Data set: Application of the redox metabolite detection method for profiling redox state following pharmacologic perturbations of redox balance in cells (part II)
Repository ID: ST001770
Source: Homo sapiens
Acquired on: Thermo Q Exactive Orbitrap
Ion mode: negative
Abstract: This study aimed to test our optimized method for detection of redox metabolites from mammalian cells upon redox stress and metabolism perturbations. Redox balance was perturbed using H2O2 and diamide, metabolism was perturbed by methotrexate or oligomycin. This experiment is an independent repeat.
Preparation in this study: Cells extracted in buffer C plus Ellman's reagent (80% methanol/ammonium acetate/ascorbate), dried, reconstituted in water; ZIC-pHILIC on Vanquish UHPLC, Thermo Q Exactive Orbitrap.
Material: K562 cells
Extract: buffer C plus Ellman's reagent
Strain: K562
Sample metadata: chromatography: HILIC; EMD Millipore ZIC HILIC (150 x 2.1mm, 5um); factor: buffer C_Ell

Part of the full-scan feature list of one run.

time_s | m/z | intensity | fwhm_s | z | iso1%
1167 | 135.971 | 5.9e4 | 24 | - | -
1168 | 244.906 | 1.1e6 | 10 | 1 | 3
1168 | 432.816 | 4.1e5 | 7 | 1 | 8
1168 | 472.809 | 2.0e5 | 7 | - | -
1168 | 660.721 | 8.4e4 | 4 | - | -
1168 | 594.748 | 6.7e4 | 5 | - | -
1169 | 326.852 | 5.8e5 | 8 | 1 | 3
1169 | 366.845 | 4.2e5 | 7 | 1 | 6
1169 | 448.790 | 3.7e5 | 6 | - | -
1169 | 554.756 | 1.9e5 | 5 | - | -
1169 | 488.783 | 1.8e5 | 7 | - | -
1169 | 178.934 | 1.4e5 | 15 | - | -
1169 | 101.024 | 1.1e5 | 39 | - | -
1169 | 676.697 | 1.0e5 | 4 | - | -
1169 | 610.724 | 7.8e4 | 6 | - | -
1169 | 450.788 | 6.9e4 | 6 | - | -
1169 | 222.924 | 6.1e4 | 9 | - | -
1169 | 440.803 | 5.7e4 | 4 | - | -
1170 | 570.730 | 1.4e5 | 7 | - | -
1170 | 692.670 | 6.0e4 | 4 | - | -
1171 | 260.880 | 9.7e5 | 11 | - | -
1171 | 118.958 | 5.5e5 | 7 | - | -
1171 | 382.819 | 3.9e5 | 8 | 1 | 4
1171 | 464.764 | 3.2e5 | 8 | - | -
1171 | 504.757 | 1.8e5 | 7 | - | -
1171 | 262.878 | 1.6e5 | 8 | - | -
1171 | 586.703 | 1.4e5 | 7 | - | -
1171 | 466.762 | 7.3e4 | 8 | - | -
1171 | 642.671 | 6.5e4 | 6 | - | -
1171 | 304.870 | 5.9e4 | 9 | - | -
1171 | 216.931 | 5.9e4 | 15 | - | -
1173 | 342.826 | 6.2e5 | 11 | 1 | 4
1173 | 520.730 | 1.5e5 | 7 | - | -
1174 | 182.931 | 9.4e5 | 24 | - | -
1174 | 95.986 | 4.7e5 | 9 | - | -
1174 | 398.793 | 4.5e5 | 10 | - | -
1174 | 480.738 | 3.6e5 | 9 | - | -
1174 | 156.952 | 3.4e5 | 24 | - | -
1174 | 140.940 | 2.1e5 | 20 | - | -
1174 | 536.704 | 1.6e5 | 7 | - | -
1174 | 602.677 | 1.5e5 | 8 | - | -
1174 | 400.791 | 1.3e5 | 10 | - | -
1174 | 482.736 | 1.2e5 | 10 | - | -
1174 | 538.702 | 7.5e4 | 10 | - | -
1174 | 604.675 | 7.4e4 | 7 | - | -
1174 | 522.729 | 7.0e4 | 7 | - | -
1175 | 618.653 | 1.6e5 | 9 | - | -
1175 | 580.696 | 1.0e5 | 7 | - | -
1176 | 139.976 | 6.6e5 | 9 | - | -
1176 | 200.942 | 2.5e5 | 22 | - | -
1176 | 118.964 | 1.6e5 | 9 | - | -
1176 | 620.651 | 8.3e4 | 9 | - | -
1176 | 184.930 | 8.2e4 | 22 | - | -
1176 | 756.566 | 7.2e4 | 9 | - | -
1176 | 718.608 | 6.7e4 | 9 | - | -
1176 | 359.803 | 6.7e4 | 17 | - | -
1176 | 81.046 | 6.2e4 | 30 | - | -
1176 | 674.620 | 6.2e4 | 7 | - | -
1178 | 143.108 | 5.0e5 | 17 | - | -
1178 | 75.009 | 1.4e5 | 74 | - | -
1178 | 636.625 | 1.1e5 | 28 | 1 | 7
1178 | 734.583 | 9.1e4 | 31 | - | -
1178 | 460.754 | 9.0e4 | 8 | - | -
1178 | 220.147 | 8.2e4 | 14 | - | -
1178 | 113.024 | 6.3e4 | 28 | - | -
1178 | 856.523 | 6.1e4 | 9 | - | -
1178 | 894.479 | 6.0e4 | 9 | - | -
1180 | 222.885 | 6.8e5 | 22 | - | -
1180 | 496.712 | 5.5e5 | 21 | 1 | 7
1180 | 360.798 | 4.2e5 | 18 | - | -
1180 | 115.076 | 3.2e5 | 108 | - | -
1180 | 320.844 | 3.1e5 | 18 | - | -
1180 | 458.757 | 1.8e5 | 19 | - | -
1180 | 128.035 | 1.4e5 | 76 | - | -
1180 | 772.541 | 1.2e5 | 26 | - | -
1180 | 420.801 | 9.7e4 | 17 | - | -
1180 | 554.677 | 9.6e4 | 23 | - | -
1180 | 98.949 | 8.5e4 | 9 | - | -
1180 | 116.954 | 7.8e4 | 15 | - | -
1180 | 912.450 | 6.8e4 | 31 | - | -
1180 | 253.145 | 6.4e4 | 13 | - | -
1180 | 500.708 | 6.2e4 | 11 | - | -
1180 | 235.134 | 6.0e4 | 23 | - | -
1180 | 692.593 | 5.6e4 | 12 | 1 | 59
1181 | 596.669 | 2.1e5 | 27 | - | -
1181 | 293.831 | 1.2e5 | 16 | - | -
1182 | 414.766 | 7.4e5 | 21 | - | -
1182 | 612.645 | 4.2e5 | 20 | - | -
1182 | 634.626 | 2.8e5 | 22 | - | -
1182 | 416.764 | 2.7e5 | 22 | - | -
1182 | 552.678 | 1.8e5 | 24 | - | -
1182 | 116.964 | 1.8e5 | 17 | - | -
1182 | 172.917 | 1.6e5 | 55 | - | -
1182 | 218.914 | 1.1e5 | 22 | - | -
1182 | 97.984 | 9.1e4 | 24 | - | -
1182 | 874.496 | 9.0e4 | 20 | - | -
1182 | 322.842 | 7.9e4 | 16 | - | -
1182 | 910.453 | 7.4e4 | 28 | - | -
1182 | 396.797 | 7.1e4 | 35 | - | -
1182 | 310.838 | 6.8e4 | 17 | - | -
